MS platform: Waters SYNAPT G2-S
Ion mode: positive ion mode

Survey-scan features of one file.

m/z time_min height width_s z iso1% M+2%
290.859 9.90 1.9e2 10 - - -
331.213 9.90 1.6e2 14 - - -
312.326 9.91 3.9e2 18 - - -
357.174 9.91 3.4e2 27 - - -
199.176 9.91 2.7e2 12 - - -
236.162 9.91 1.8e2 15 - - -
102.084 9.93 4.4e2 5 - - -
124.080 9.93 4.2e2 22 - - -
281.173 9.93 3.1e2 6 - - -
315.181 9.93 2.8e2 18 - - -
181.928 9.93 1.7e2 14 - - -
95.078 10.04 4.2e2 16 - - -
447.214 10.04 4.1e2 15 - - -
496.231 10.04 2.0e2 9 - - -
99.960 10.13 4.4e2 24 - - -
267.191 10.13 2.4e2 18 - - -
369.172 10.13 2.3e2 15 - - -
236.166 10.17 4.8e2 28 - - -
237.145 10.17 4.2e2 6 - - -
219.134 10.17 4.2e2 8 - - -
149.127 10.17 2.2e2 28 - - -
194.111 10.20 4.4e2 27 - - -
156.884 10.20 4.3e2 10 - - -
104.001 10.20 3.9e2 27 - - -
199.176 10.20 3.8e2 11 - - -
157.078 10.20 3.7e2 25 - - -
271.189 10.20 3.2e2 21 - - -
271.262 10.20 2.7e2 25 - - -
126.952 10.20 2.7e2 27 - - -
351.254 10.20 2.6e2 18 - - -
249.145 10.20 2.2e2 11 - - -
135.074 10.20 2.0e2 15 - - -
312.328 10.23 4.3e2 40 - - -
125.980 10.23 4.2e2 38 - - -
257.134 10.23 3.2e2 31 - - -
381.189 10.23 3.0e2 38 - - -
251.161 10.23 2.6e2 14 - - -
344.752 10.23 1.5e2 9 - - -
311.147 10.25 4.0e2 11 - - -
275.162 10.25 2.7e2 13 - - -
138.966 10.25 1.8e2 11 - - -
271.185 10.27 4.4e2 23 - - -
221.150 10.27 4.3e2 45 - - -
277.180 10.27 3.5e2 23 - - -
179.139 10.27 2.8e2 15 - - -
305.151 10.27 2.6e2 18 - - -
317.051 10.27 2.5e2 10 - - -
270.104 10.27 2.3e2 10 - - -
203.103 10.27 2.1e2 9 - - -
149.091 10.27 1.8e2 13 - - -
123.074 10.27 1.8e2 11 - - -
357.178 10.32 4.1e2 18 - - -
143.953 10.32 3.3e2 58 - - -
127.974 10.32 3.2e2 18 - - -
243.081 10.32 2.7e2 14 - - -
297.166 10.35 3.8e2 8 - - -
463.111 10.35 3.6e2 12 - - -
175.143 10.35 3.4e2 55 - - -
199.145 10.35 2.2e2 12 - - -
223.165 10.35 2.0e2 11 - - -
151.106 10.35 1.6e2 15 - - -
203.142 10.35 1.4e2 12 - - -
218.149 10.38 3.1e2 32 - - -
299.110 10.38 1.9e2 35 - - -
225.908 10.38 1.6e2 18 - - -
173.126 10.38 1.4e2 16 - - -
295.191 10.40 4.6e2 9 - - -
419.180 10.40 4.6e2 13 - - -
231.172 10.40 4.2e2 12 - - -
197.912 10.40 2.8e2 28 - - -
291.194 10.40 2.3e2 55 - - -
219.171 10.40 2.2e2 18 - - -
158.092 10.40 2.2e2 10 - - -
237.183 10.40 2.0e2 12 - - -
616.486 10.40 1.7e2 12 - - -
125.075 10.40 1.5e2 14 - - -
236.162 10.43 3.8e2 12 - - -
265.178 10.43 2.8e2 21 - - -
367.213 10.43 2.5e2 19 - - -
277.176 10.43 2.4e2 48 - - -
78.992 10.43 2.2e2 51 - - -
163.070 10.43 2.2e2 23 - - -
145.949 10.43 1.8e2 25 - - -
174.144 10.47 4.0e2 14 - - -
289.178 10.47 3.7e2 13 - - -
159.111 10.47 3.4e2 16 - - -
112.949 10.47 3.3e2 28 - - -
192.141 10.47 3.2e2 43 - - -
171.115 10.47 3.1e2 25 - - -
293.209 10.47 2.6e2 16 - - -
179.058 10.47 1.7e2 17 - - -
112.960 10.52 2.9e2 30 - - -
311.165 10.52 1.9e2 10 - - -
195.908 10.52 1.6e2 33 - - -
623.406 10.54 4.7e2 10 - - -
476.182 10.54 3.8e2 20 - - -
335.184 10.54 2.7e2 14 - - -
146.974 10.54 2.4e2 38 - - -
207.134 10.54 2.0e2 19 - - -
116.968 10.54 1.7e2 10 - - -
297.217 10.54 1.5e2 12 - - -
278.098 10.58 4.7e2 6 - - -
601.392 10.58 4.6e2 13 2 77 -
233.072 10.58 4.2e2 31 - - -
505.192 10.58 2.9e2 20 - - -
161.127 10.58 2.1e2 29 - - -
133.969 10.58 2.1e2 27 - - -
557.864 10.60 3.9e2 11 - - -
145.095 10.60 2.2e2 34 - - -
311.185 10.63 3.9e2 27 - - -
189.159 10.63 3.2e2 26 - - -
181.117 10.63 3.0e2 25 - - -
219.051 10.63 2.8e2 15 - - -
179.102 10.63 2.4e2 33 - - -
156.036 10.63 2.3e2 52 - - -
429.250 10.63 2.1e2 16 - - -
323.146 10.63 2.1e2 11 - - -
279.157 10.63 2.1e2 22 - - -
245.878 10.65 4.7e2 22 - - -
507.215 10.65 3.6e2 14 - - -
133.095 10.65 3.4e2 16 - - -
158.149 10.65 2.7e2 40 - - -
147.112 10.65 2.7e2 22 - - -
251.160 10.65 2.4e2 17 - - -
441.307 10.65 1.8e2 26 - - -
257.097 10.65 1.5e2 12 - - -
89.933 10.65 1.3e2 14 - - -
279.192 10.68 3.5e2 38 - - -
242.883 10.68 2.8e2 25 - - -
237.147 10.68 2.7e2 12 - - -
265.176 10.68 2.5e2 15 - - -
282.277 10.68 2.3e2 17 - - -
88.995 10.68 1.5e2 32 - - -
134.987 10.68 1.4e2 14 - - -
341.176 10.68 1.3e2 14 - - -
293.175 10.74 3.4e2 12 - - -
373.192 10.74 2.8e2 20 - - -
317.051 10.74 2.4e2 17 - - -
156.885 10.77 2.8e2 32 - - -
215.140 10.77 1.9e2 27 - - -
214.912 10.77 1.9e2 20 - - -
142.984 10.77 1.8e2 21 - - -
356.301 10.77 1.7e2 26 - - -
325.235 10.80 2.0e2 16 - - -
302.082 10.80 1.5e2 14 - - -
230.886 10.83 3.5e2 48 - - -
193.158 10.83 3.0e2 25 - - -
223.167 10.83 3.0e2 27 - - -
111.962 10.83 2.7e2 23 - - -
297.217 10.83 2.0e2 41 - - -
172.166 10.83 1.7e2 12 - - -
99.505 10.86 4.7e2 16 - - -
355.210 10.86 3.7e2 9 - - -
183.108 10.86 3.5e2 77 - - -
329.211 10.86 2.9e2 15 - - -
115.973 10.86 2.9e2 36 - - -
101.958 10.86 2.7e2 67 - - -
281.174 10.86 2.4e2 22 - - -
130.960 10.86 2.4e2 32 - - -
163.142 10.86 2.3e2 47 - - -
414.148 10.86 2.0e2 12 - - -
338.343 10.88 4.5e2 25 - - -
78.991 10.88 3.0e2 16 - - -
163.034 10.88 2.3e2 21 - - -
248.860 10.88 2.3e2 16 - - -
195.117 10.88 2.1e2 25 - - -
246.860 10.88 2.1e2 24 - - -
97.069 10.88 2.0e2 11 - - -
297.240 10.88 2.0e2 29 - - -
287.163 10.88 1.9e2 12 - - -
117.953 10.94 3.9e2 106 - - -
149.127 10.94 3.1e2 44 - - -
245.150 10.94 2.9e2 24 - - -
127.973 10.94 2.8e2 49 - - -
167.138 10.94 2.7e2 14 - - -
232.887 10.94 2.2e2 21 - - -
173.128 10.94 2.1e2 10 - - -
95.966 10.94 1.7e2 20 - - -
136.080 10.94 1.6e2 42 - - -
237.145 10.97 3.7e2 20 - - -
140.986 10.97 3.3e2 36 - - -
107.079 10.97 3.1e2 37 - - -
453.216 10.97 3.1e2 16 - - -
233.150 10.97 2.5e2 34 - - -
358.174 10.97 2.4e2 30 - - -
441.302 10.97 2.4e2 44 - - -
284.236 11.00 3.8e2 44 - - -
225.108 11.00 3.5e2 44 - - -
241.066 11.00 3.3e2 21 - - -
81.063 11.00 3.2e2 16 - - -
327.200 11.00 3.2e2 20 - - -
251.090 11.00 2.6e2 22 - - -
259.167 11.00 2.1e2 21 - - -
281.247 11.00 1.8e2 19 - - -
131.079 11.00 1.7e2 42 - - -
559.285 11.04 3.1e2 13 - - -
323.164 11.04 3.0e2 19 - - -
181.154 11.04 2.6e2 47 - - -
469.193 11.04 2.2e2 9 - - -
382.241 11.04 1.6e2 11 - - -
